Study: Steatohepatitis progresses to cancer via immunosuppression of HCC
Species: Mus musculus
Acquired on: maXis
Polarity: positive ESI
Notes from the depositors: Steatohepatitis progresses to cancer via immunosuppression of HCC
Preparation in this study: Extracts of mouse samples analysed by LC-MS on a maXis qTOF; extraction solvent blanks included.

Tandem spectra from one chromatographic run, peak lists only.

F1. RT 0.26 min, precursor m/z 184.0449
TALL (> 50 %): [179.042]
MEDIUM (10–50 %): [101.009, 137.028, 142.032, 143.034, 160.046, 161.033, 162.032, 180.040]
SHORT (≤ 10 %): [82.986, 98.976, 102.008, 119.016, 124.024, 125.981, 138.032, 140.083, 144.030, 144.977, 153.003, 158.013, 159.968, 163.034, 167.011, 176.000, 176.024, 181.003]

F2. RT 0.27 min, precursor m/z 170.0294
TALL (> 50 %): [142.033, 160.044]
MEDIUM (10–50 %): [86.994, 87.995, 124.025, 125.025, 129.006, 143.039, 144.031, 147.013, 151.047, 152.029, 161.048, 162.043, 165.029]
SHORT (≤ 10 %): [101.008, 123.016, 137.023, 148.017, 164.066, 165.008, 167.893]

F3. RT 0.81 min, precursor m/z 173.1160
TALL (> 50 %): [86.098, 143.122]
MEDIUM (10–50 %): [84.079, 84.954, 85.027, 98.052, 99.004, 128.041, 130.087, 130.103, 132.008, 132.957, 137.880, 142.952, 143.997, 149.008, 150.016, 155.087, 155.972, 156.111, 161.030, 161.990, 165.103, 167.011, 167.995, 168.980, 171.114]

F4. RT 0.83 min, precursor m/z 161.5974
TALL (> 50 %): [120.081]
MEDIUM (10–50 %): [116.073]
SHORT (≤ 10 %): [80.061, 84.961, 93.073, 97.075, 103.058, 109.079, 114.123, 124.010, 124.083, 132.079, 139.085, 145.013, 152.072, 153.086, 158.105, 159.113]

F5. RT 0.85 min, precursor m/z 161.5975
TALL (> 50 %): [120.080]
SHORT (≤ 10 %): [93.070, 98.977, 103.059, 105.068, 114.127, 116.072, 116.968, 116.988, 120.043, 121.062, 122.085, 130.095, 132.077, 136.954, 140.078, 144.069, 153.088, 155.094, 158.021, 158.093]

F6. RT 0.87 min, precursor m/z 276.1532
TALL (> 50 %): [159.077, 258.146]
MEDIUM (10–50 %): [81.072, 84.083, 98.976, 111.075, 113.069, 118.089, 119.009, 127.038, 131.083, 143.056, 143.110, 149.103, 150.971, 161.042, 163.073, 171.114, 172.122, 172.976, 173.021, 173.089, 175.116, 178.127, 189.122, 192.975, 198.058, 201.066, 204.980, 230.127, 232.107, 250.994, 258.096, 260.155, 263.033, 266.136]

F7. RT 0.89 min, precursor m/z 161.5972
TALL (> 50 %): [120.081]
MEDIUM (10–50 %): [84.962, 85.040, 93.068, 98.976, 100.081, 114.126, 115.037, 116.072, 116.983, 144.096, 153.081, 158.091]
SHORT (≤ 10 %): [119.946, 120.941, 130.099, 130.947, 146.969]

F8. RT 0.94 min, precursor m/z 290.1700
TALL (> 50 %): [157.135, 159.028, 185.124, 290.173]
MEDIUM (10–50 %): [86.098, 87.100, 105.055, 110.025, 110.069, 120.067, 127.052, 128.105, 129.101, 130.106, 143.115, 145.061, 158.140, 171.113, 175.115, 177.085, 189.074, 191.097, 191.114, 208.015, 220.978, 241.131, 244.141, 261.003, 262.128, 266.065, 269.070, 272.155, 273.128, 280.159, 281.160, 288.208]

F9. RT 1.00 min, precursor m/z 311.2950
TALL (> 50 %): [265.250, 292.130, 311.299]
MEDIUM (10–50 %): [84.087, 97.064, 101.063, 111.084, 112.030, 112.088, 120.082, 122.063, 129.101, 135.118, 136.073, 137.089, 137.136, 140.070, 151.149, 158.124, 166.090, 189.158, 199.174, 219.212, 223.011, 224.249, 245.230, 247.240, 248.243, 263.235, 264.239, 300.694, 309.118, 309.147, 309.192, 309.275, 309.691]

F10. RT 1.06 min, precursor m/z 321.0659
TALL (> 50 %): [321.066]
MEDIUM (10–50 %): [86.097, 97.030, 161.028, 170.031, 187.144, 196.028, 201.125, 203.085, 215.137, 216.074, 216.142, 227.050, 312.059]
SHORT (≤ 10 %): [84.082, 127.093, 130.048, 133.050, 139.121, 152.024, 160.016, 197.034, 199.039, 211.007, 213.009, 218.041, 220.143, 226.109, 244.130, 261.036, 264.133, 266.151, 279.073, 291.034, 305.134, 319.163]

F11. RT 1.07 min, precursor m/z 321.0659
TALL (> 50 %): [321.065]
MEDIUM (10–50 %): [187.143, 215.139, 227.049, 312.059]
SHORT (≤ 10 %): [85.032, 98.979, 104.057, 121.077, 131.017, 133.051, 134.994, 136.078, 147.075, 161.028, 165.053, 170.034, 173.128, 180.037, 182.997, 201.088, 205.122, 218.048, 232.045, 238.000, 244.137, 249.029, 261.030, 261.116, 269.087, 277.088, 281.001, 314.688, 318.678, 319.130, 319.195]

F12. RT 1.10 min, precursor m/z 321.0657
TALL (> 50 %): [321.066]
MEDIUM (10–50 %): [129.100, 155.002, 158.057, 161.029, 170.032, 173.123, 187.147, 197.011, 201.122, 215.140, 218.045, 221.093, 227.049, 264.126, 312.058]
SHORT (≤ 10 %): [101.071, 122.015, 127.088, 133.052, 152.026, 201.012, 213.003, 218.266, 219.009, 223.163, 227.017, 244.132, 255.015, 277.142, 294.111, 300.057, 302.137, 314.071, 315.044, 319.166]

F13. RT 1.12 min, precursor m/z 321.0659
TALL (> 50 %): [312.061, 321.066]
MEDIUM (10–50 %): [86.099, 116.982, 120.082, 140.986, 152.023, 170.034, 173.124, 187.144, 188.149, 197.042, 200.975, 201.005, 201.124, 215.134, 227.054, 253.098, 284.160, 302.096, 313.067]
SHORT (≤ 10 %): [110.069, 124.994, 155.028, 175.028, 187.105, 195.081, 201.101, 202.131, 227.022, 231.024, 255.036, 263.000, 273.028, 293.143, 319.164]

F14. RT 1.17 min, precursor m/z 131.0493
TALL (> 50 %): [103.053]
MEDIUM (10–50 %): [84.959, 86.095, 88.002, 131.048]
SHORT (≤ 10 %): [104.058, 104.919, 112.986, 116.985]

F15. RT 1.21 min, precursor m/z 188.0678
TALL (> 50 %): [188.067]
MEDIUM (10–50 %): [110.072]
SHORT (≤ 10 %): [86.069, 86.098, 101.966, 110.025, 116.073, 116.985, 118.084, 118.966, 125.044, 127.039, 129.106, 130.087, 136.035, 137.063, 139.085, 142.086, 145.954, 146.924, 155.064, 160.974, 162.004, 165.098, 166.073, 166.113, 169.056, 169.086, 177.021, 179.112]

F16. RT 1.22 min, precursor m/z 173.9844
TALL (> 50 %): [132.956, 150.967, 155.972, 173.984]
MEDIUM (10–50 %): [84.083, 86.095, 111.988, 112.983, 116.971, 120.082, 129.102, 130.071, 141.099, 142.955, 150.129, 153.085, 157.969, 159.950]
SHORT (≤ 10 %): [98.980, 115.034, 129.994, 130.098, 130.993, 131.092, 145.068, 168.982]

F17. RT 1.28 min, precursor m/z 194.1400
TALL (> 50 %): [86.098, 175.122, 194.137]
MEDIUM (10–50 %): [89.060, 98.976, 106.963, 107.048, 114.057, 116.068, 128.963, 129.105, 131.049, 132.958, 140.093, 142.955, 147.026, 147.114, 149.013, 150.945, 153.977, 158.091, 163.118, 165.175, 167.092, 171.987, 172.077, 173.982, 174.974, 174.986, 175.187, 177.011, 185.108, 186.102]

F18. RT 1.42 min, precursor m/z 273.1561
TALL (> 50 %): [86.098, 175.117, 264.153]
MEDIUM (10–50 %): [85.034, 106.047, 110.074, 115.089, 129.099, 139.039, 154.068, 156.097, 158.098, 159.023, 170.095, 179.112, 183.920, 189.003, 192.982, 197.125, 202.082, 202.991, 208.103, 210.829, 216.121, 225.124, 228.103, 235.143, 240.165, 248.161, 249.102, 250.122, 254.113, 257.073, 259.090, 263.110, 263.183]

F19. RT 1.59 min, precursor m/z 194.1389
TALL (> 50 %): [86.098, 194.140]
MEDIUM (10–50 %): [84.083, 104.055, 116.072, 129.101, 147.113, 163.116, 172.123, 175.119, 186.114]
SHORT (≤ 10 %): [88.039, 112.090, 113.076, 115.090, 120.081, 130.086, 135.045, 142.096, 147.065, 149.098, 153.978, 156.079, 158.091, 164.106, 166.072, 167.092, 168.102, 169.130, 171.985, 172.991, 176.072, 177.099, 184.049, 185.103]

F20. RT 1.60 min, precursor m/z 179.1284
TALL (> 50 %): [86.098, 179.129]
MEDIUM (10–50 %): [84.082, 130.089, 132.099, 147.114]
SHORT (≤ 10 %): [82.066, 85.085, 87.099, 101.107, 104.107, 111.029, 112.084, 115.089, 119.048, 125.070, 127.085, 129.102, 131.090, 139.960, 140.003, 141.962, 143.064, 150.008, 151.100, 155.076, 155.097, 156.130, 175.116]

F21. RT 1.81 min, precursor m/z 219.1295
TALL (> 50 %): [86.097, 156.077, 157.134]
MEDIUM (10–50 %): [110.071, 185.127, 219.129]
SHORT (≤ 10 %): [84.082, 87.101, 116.071, 132.101, 157.078, 158.137, 162.102, 166.060, 191.131, 207.124]

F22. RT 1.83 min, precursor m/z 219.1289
TALL (> 50 %): [86.097, 156.077, 157.133]
MEDIUM (10–50 %): [110.072, 185.128, 219.131]
SHORT (≤ 10 %): [87.100, 111.074, 157.079, 158.136, 162.105, 166.062, 175.114, 191.128, 207.122]

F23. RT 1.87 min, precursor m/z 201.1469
TALL (> 50 %): [86.098, 201.148]
MEDIUM (10–50 %): [158.094, 175.119]
SHORT (≤ 10 %): [84.082, 87.099, 112.082, 115.086, 116.071, 129.101, 130.087, 135.000, 140.110, 146.043, 150.973, 156.116, 173.129, 176.122, 178.121, 185.159, 195.028, 195.965, 199.177]

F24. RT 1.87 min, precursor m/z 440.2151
TALL (> 50 %): [355.161]
MEDIUM (10–50 %): [143.117, 171.112, 355.662, 440.216]
SHORT (≤ 10 %): [110.071, 120.081, 129.101, 147.115, 156.078, 178.139, 188.067, 199.107, 217.116, 221.104, 227.102, 237.120, 247.144, 249.096, 267.108, 336.167, 356.147, 356.671, 390.678, 396.151, 424.148, 437.763, 438.209, 438.243]

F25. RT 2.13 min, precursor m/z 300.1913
TALL (> 50 %): [86.098, 300.189]
MEDIUM (10–50 %): [84.085, 116.069, 120.084, 129.102, 136.075, 141.103, 147.114, 157.133, 163.040, 169.062, 169.099, 185.130, 187.105, 199.181, 201.127, 210.124, 211.109, 229.156, 243.134, 250.093, 267.147]
SHORT (≤ 10 %): [110.072, 130.050, 144.104, 175.115, 186.084, 198.129, 200.139, 216.137, 217.133, 227.172, 256.134, 276.156, 298.153]

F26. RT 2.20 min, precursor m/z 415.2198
TALL (> 50 %): [162.055, 208.059]
MEDIUM (10–50 %): [163.058, 187.106, 190.049, 229.153]
SHORT (≤ 10 %): [84.082, 86.097, 110.072, 120.082, 129.102, 134.062, 136.074, 141.067, 143.119, 144.044, 147.114, 171.115, 188.110, 191.052, 201.124, 209.063, 228.131, 229.121, 230.167, 244.162, 247.130, 253.118, 300.156, 399.230, 413.218, 415.220]

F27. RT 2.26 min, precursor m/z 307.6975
TALL (> 50 %): [84.082, 86.097, 129.102, 201.121, 215.138, 235.160, 307.699]
MEDIUM (10–50 %): [102.053, 104.055, 110.071, 120.078, 128.111, 130.048, 130.085, 132.101, 136.078, 146.027, 147.114, 154.103, 155.119, 156.076, 171.113, 186.091, 200.139, 216.143, 224.173, 226.156, 249.159, 255.102, 255.145, 272.164, 283.213, 302.164, 306.162]

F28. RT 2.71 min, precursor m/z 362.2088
TALL (> 50 %): [86.098, 201.123, 217.137, 229.118, 245.131, 362.209]
MEDIUM (10–50 %): [104.054, 116.071, 120.082, 160.132, 172.116, 184.114, 203.122, 215.140, 218.134, 231.168, 246.133, 247.129, 263.137, 360.213]
SHORT (≤ 10 %): [121.079, 130.068, 132.100, 141.101, 155.116, 156.115, 183.110, 197.129, 200.133, 202.127, 212.094, 230.118, 231.115, 264.142, 265.157, 360.152]

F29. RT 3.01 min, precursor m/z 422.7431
TALL (> 50 %): [201.123]
MEDIUM (10–50 %): [86.097, 120.081, 130.086, 141.100, 147.113, 156.103, 183.111, 202.125, 229.117, 244.091, 304.162, 422.743]
SHORT (≤ 10 %): [84.082, 88.041, 102.056, 129.102, 133.061, 143.118, 166.053, 166.089, 199.072, 200.138, 216.097, 217.152, 226.083, 227.064, 228.135, 260.193, 270.181, 311.173, 357.175, 365.233, 365.723, 420.693, 421.221]

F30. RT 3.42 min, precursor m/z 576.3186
TALL (> 50 %): [201.124, 462.259, 576.318]
MEDIUM (10–50 %): [85.031, 86.098, 102.057, 120.082, 129.102, 136.074, 147.119, 155.082, 171.078, 183.148, 212.101, 213.159, 217.093, 229.114, 230.116, 245.130, 255.143, 263.107, 283.176, 326.172, 357.189, 357.688, 439.256, 462.764, 463.264, 464.255, 573.239, 573.306, 573.353, 573.933, 574.246, 574.298, 574.338]
